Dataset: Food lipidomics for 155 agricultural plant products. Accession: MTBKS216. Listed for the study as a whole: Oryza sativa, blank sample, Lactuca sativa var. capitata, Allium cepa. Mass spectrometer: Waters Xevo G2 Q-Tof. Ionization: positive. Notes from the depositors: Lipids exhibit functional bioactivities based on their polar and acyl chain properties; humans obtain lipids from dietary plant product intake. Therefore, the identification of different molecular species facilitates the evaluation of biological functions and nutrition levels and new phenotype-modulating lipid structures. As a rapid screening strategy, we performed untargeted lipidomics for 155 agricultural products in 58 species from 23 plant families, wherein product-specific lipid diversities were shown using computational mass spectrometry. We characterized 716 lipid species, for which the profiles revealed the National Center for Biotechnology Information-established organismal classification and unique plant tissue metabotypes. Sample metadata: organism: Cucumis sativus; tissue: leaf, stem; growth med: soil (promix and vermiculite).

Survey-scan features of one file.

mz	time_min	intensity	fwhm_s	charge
756.550	9.22	7.9e2	10	-
848.747	9.22	6.9e2	8	-
155.117	9.22	4.8e2	6	-
158.155	9.22	4.6e2	5	-
139.127	9.23	4.6e2	3	-
395.364	9.23	4.5e2	5	-
1021.896	9.24	1.3e3	4	-
190.958	9.24	9.1e2	14	-
980.846	9.24	4.3e2	2	-
830.783	9.25	1.1e3	5	1
183.150	9.25	7.1e2	7	-
1084.734	9.25	6.1e2	2	-
849.738	9.25	4.7e2	2	-
1062.884	9.26	8.0e2	7	-
1005.826	9.26	7.2e2	6	-
998.803	9.26	7.0e2	5	-
170.135	9.26	6.0e2	8	-
1122.926	9.26	4.5e2	2	-
279.159	9.26	4.1e2	5	-
1292.395	9.26	3.4e2	5	-
1108.925	9.27	9.3e2	6	1
1109.945	9.27	7.4e2	5	-
853.812	9.27	6.2e2	7	-
1007.888	9.27	5.0e2	6	-
894.853	9.27	4.7e2	5	-
758.578	9.27	4.6e2	5	-
151.128	9.27	4.1e2	5	-
966.868	9.27	3.9e2	5	-
748.604	9.28	1.2e3	7	-
1063.908	9.28	5.0e2	5	-
1006.855	9.29	8.8e2	3	1
1062.915	9.29	4.3e2	5	-
171.150	9.30	6.7e2	6	-
1050.916	9.30	5.0e2	5	-
908.520	9.30	4.3e2	3	-
890.560	9.30	4.2e2	5	-
1081.714	9.31	1.3e3	9	1
128.102	9.31	9.2e2	7	-
890.786	9.31	9.0e2	6	1
1071.894	9.31	7.6e2	3	1
854.793	9.31	6.5e2	3	-
975.821	9.31	3.5e2	3	-
1082.709	9.32	8.0e2	5	-
1050.900	9.32	5.6e2	4	-
125.110	9.32	3.6e2	4	-
830.714	9.33	1.5e3	8	-
829.705	9.33	7.8e2	3	-
749.601	9.33	6.6e2	4	-
717.441	9.33	5.8e2	4	-
889.530	9.33	5.2e2	4	2
427.371	9.33	4.7e2	5	-
877.777	9.33	3.7e2	6	-
955.857	9.34	1.3e3	3	-
710.476	9.34	1.2e3	7	-
954.831	9.34	9.6e2	5	1
954.872	9.34	6.9e2	5	1
780.559	9.34	3.8e2	4	-
954.842	9.35	1.5e3	5	1
714.499	9.35	1.2e3	11	-
1083.706	9.35	9.9e2	10	-
713.488	9.35	7.6e2	5	-
1021.867	9.35	4.0e2	3	-
876.774	9.36	8.0e2	3	-
894.541	9.36	7.9e2	13	-
758.559	9.36	6.8e2	4	-
890.807	9.36	4.4e2	3	-
114.091	9.36	3.9e2	6	-
188.959	9.37	1.2e3	13	-
695.463	9.37	6.8e2	11	-
710.471	9.37	1.2e3	8	-
689.488	9.37	7.0e2	5	-
757.565	9.37	4.3e2	6	-
716.511	9.38	3.6e2	6	-
694.651	9.39	1.7e3	6	-
895.539	9.39	7.9e2	2	-
183.148	9.39	6.6e2	6	-
893.542	9.40	1.1e3	15	-
423.397	9.40	7.3e2	5	-
747.576	9.40	4.5e2	1	-
892.532	9.40	3.9e2	3	-
171.145	9.40	7.5e2	1	-
691.506	9.40	6.8e2	11	-
114.093	9.40	5.4e2	3	-
410.377	9.40	4.9e2	4	-
682.651	9.40	4.5e2	4	-
338.343	9.40	3.4e2	5	-
756.557	9.41	8.8e2	9	-
713.493	9.41	8.1e2	2	-
546.510	9.41	7.4e2	2	-
909.643	9.41	5.1e2	3	-
721.670	9.41	3.8e2	3	-
397.381	9.41	9.2e2	2	-
878.825	9.41	7.3e2	3	-
778.524	9.41	6.6e2	6	-
830.732	9.41	6.5e2	3	-
410.395	9.41	6.3e2	2	-
715.510	9.41	5.6e2	12	-
199.168	9.41	4.7e2	10	-
780.556	9.41	4.2e2	3	-
871.572	9.42	1.5e3	6	-
171.151	9.42	1.2e3	2	-
1034.894	9.42	9.3e2	3	1
673.456	9.42	6.7e2	3	-
562.545	9.42	4.9e2	2	-
427.372	9.42	4.7e2	3	-
395.367	9.42	4.2e2	2	-
371.317	9.42	4.0e2	3	-
712.481	9.43	1.4e3	6	-
823.740	9.43	6.2e2	3	-
546.520	9.43	5.5e2	6	-
861.815	9.43	6.5e2	4	-
792.555	9.43	4.9e2	2	-
183.142	9.43	4.8e2	3	-
170.154	9.44	6.7e2	3	-
129.103	9.44	4.7e2	7	-
994.858	9.44	8.9e2	2	-
796.741	9.44	5.1e2	3	-
946.860	9.44	4.0e2	4	-
909.628	9.45	4.3e2	2	-
844.794	9.45	9.8e2	1	1
689.507	9.45	7.4e2	4	-
873.588	9.45	4.5e2	6	-
139.126	9.45	6.6e2	4	-
1007.885	9.45	4.1e2	2	-
677.637	9.45	4.0e2	2	-
824.734	9.45	3.7e2	3	-
905.825	9.46	1.1e3	3	1
727.708	9.46	1.0e3	3	-
838.818	9.46	3.4e2	3	-
820.788	9.46	7.7e2	2	-
190.956	9.46	7.3e2	1	-
129.101	9.46	3.6e2	2	-
207.159	9.47	6.6e2	2	-
142.124	9.47	3.5e2	3	-
682.638	9.47	3.4e2	2	-
712.490	9.47	1.3e3	3	1
688.477	9.47	1.2e3	2	-
727.717	9.47	1.1e3	4	-
128.108	9.47	8.7e2	11	-
694.644	9.47	6.9e2	2	-
1006.888	9.47	6.0e2	5	-
871.803	9.47	5.7e2	3	-
866.830	9.47	5.2e2	2	1
717.446	9.47	4.0e2	2	-
895.540	9.47	3.6e2	4	-
908.526	9.47	3.4e2	2	-
410.388	9.48	1.1e3	4	1
872.829	9.48	5.6e2	5	-
833.788	9.48	3.5e2	5	-
125.110	9.48	6.6e2	5	-
844.782	9.48	6.2e2	2	-
171.146	9.48	5.5e2	2	-
392.284	9.48	4.7e2	2	-
993.830	9.49	1.2e3	2	-
872.811	9.49	7.7e2	5	-
930.836	9.49	5.5e2	2	-
921.645	9.49	4.3e2	2	-
279.159	9.49	4.9e2	3	-
758.567	9.49	4.6e2	4	-
768.770	9.49	3.5e2	3	-
992.841	9.49	1.5e3	4	-
155.119	9.49	5.8e2	5	-
919.650	9.49	5.0e2	2	-
1006.924	9.49	4.2e2	2	-
683.655	9.49	4.2e2	2	-
716.527	9.49	3.4e2	4	-
894.524	9.50	7.0e2	2	-
151.124	9.50	5.6e2	6	-
871.786	9.50	4.5e2	4	-
980.860	9.50	1.6e3	5	-
690.510	9.50	1.5e3	12	-
768.755	9.50	5.2e2	3	1
930.863	9.51	7.9e2	1	-
392.289	9.51	6.6e2	3	-
832.788	9.51	5.8e2	6	-
1445.972	9.51	5.4e2	3	-
1007.897	9.51	5.2e2	3	-
922.633	9.51	4.4e2	2	-
427.386	9.51	3.8e2	5	-
251.183	9.51	3.4e2	7	-
170.129	9.51	1.3e3	2	-
1022.887	9.51	5.0e2	2	1
450.356	9.51	4.7e2	2	-
1021.883	9.51	3.7e2	6	-
981.867	9.52	1.7e3	2	-
1060.856	9.52	6.2e2	4	1
871.582	9.52	1.7e3	3	-
171.150	9.52	7.8e2	2	-
756.545	9.52	7.6e2	2	-
892.527	9.52	5.1e2	2	-
188.957	9.53	9.1e2	1	-
537.448	9.53	6.6e2	2	-
125.106	9.53	8.9e2	4	-
689.501	9.53	6.1e2	3	-
142.124	9.53	4.6e2	4	-
137.107	9.53	4.6e2	6	-
872.573	9.54	1.0e3	10	1
1061.840	9.54	7.6e2	3	-
862.800	9.54	5.9e2	2	-
547.513	9.54	8.4e2	4	-
